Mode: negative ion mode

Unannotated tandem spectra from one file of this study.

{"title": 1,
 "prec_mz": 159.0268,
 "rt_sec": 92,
 "x": [159.0271],
 "intensity": [100]}

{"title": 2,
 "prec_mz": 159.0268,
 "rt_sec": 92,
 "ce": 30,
 "x": [57.0326, 86.9911, 102.9861, 113.0215, 114.9859, 115.0374, 130.9809, 131.0313, 159.0269],
 "intensity": [5, 5, 52, 8, 3, 3, 100, 3, 10]}

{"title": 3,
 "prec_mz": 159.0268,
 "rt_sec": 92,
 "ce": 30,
 "x": [57.0325, 86.9911, 97.0266, 102.9860, 113.0213, 115.0370, 130.9807, 131.0322, 141.0161, 159.0269],
 "intensity": [6, 6, 4, 55, 11, 6, 100, 4, 5, 15]}

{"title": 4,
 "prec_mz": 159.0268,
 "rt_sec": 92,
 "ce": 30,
 "x": [57.0327, 86.9911, 97.0262, 102.9860, 113.0215, 114.9858, 115.0376, 130.9807, 131.0316, 141.0159, 159.0270],
 "intensity": [4, 7, 4, 51, 10, 3, 5, 100, 4, 4, 13]}

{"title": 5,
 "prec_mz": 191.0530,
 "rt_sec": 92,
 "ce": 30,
 "x": [57.0325, 71.0117, 85.0270, 87.0061, 87.9224, 93.0319, 102.9462, 111.0059, 112.9849, 127.0368, 129.0169, 133.0116, 146.8958, 146.9356, 162.8904, 191.0534],
 "intensity": [4, 4, 34, 39, 3, 3, 34, 100, 3, 4, 6, 5, 8, 7, 10, 86]}

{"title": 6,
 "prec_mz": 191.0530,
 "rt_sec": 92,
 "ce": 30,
 "x": [57.0325, 85.0269, 87.0061, 87.9228, 102.9460, 111.0059, 129.0168, 146.8952, 146.9359, 148.9459, 162.8904, 191.0534],
 "intensity": [4, 31, 32, 5, 43, 100, 4, 10, 10, 3, 12, 88]}

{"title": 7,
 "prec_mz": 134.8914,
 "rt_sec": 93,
 "x": [134.8915],
 "intensity": [100]}

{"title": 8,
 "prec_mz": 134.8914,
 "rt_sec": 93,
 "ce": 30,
 "x": [134.8625, 134.8918],
 "intensity": [32, 100]}

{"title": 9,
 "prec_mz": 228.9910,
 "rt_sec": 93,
 "x": [133.0118, 226.9949, 228.9912],
 "intensity": [100, 40, 10]}

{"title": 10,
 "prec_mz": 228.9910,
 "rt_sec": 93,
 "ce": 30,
 "x": [96.8598, 99.0057, 111.0058, 112.9851, 182.9521],
 "intensity": [41, 74, 45, 100, 36]}

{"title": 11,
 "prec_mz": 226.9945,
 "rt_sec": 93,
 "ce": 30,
 "x": [57.0325, 71.0115, 83.0114, 85.0268, 99.0060, 111.0059, 112.9852, 129.0165, 130.9803, 142.9956, 158.9758, 173.0062, 226.9937],
 "intensity": [14, 26, 14, 21, 66, 46, 100, 24, 11, 7, 12, 24, 8]}

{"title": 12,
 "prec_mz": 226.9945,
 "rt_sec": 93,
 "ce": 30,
 "x": [57.0325, 71.0117, 83.0111, 85.0268, 96.8608, 99.0058, 111.0059, 112.9850, 129.0168, 130.9809, 142.9959, 158.9752, 173.0065, 226.9946],
 "intensity": [15, 19, 15, 16, 11, 69, 43, 100, 25, 15, 15, 15, 21, 10]}
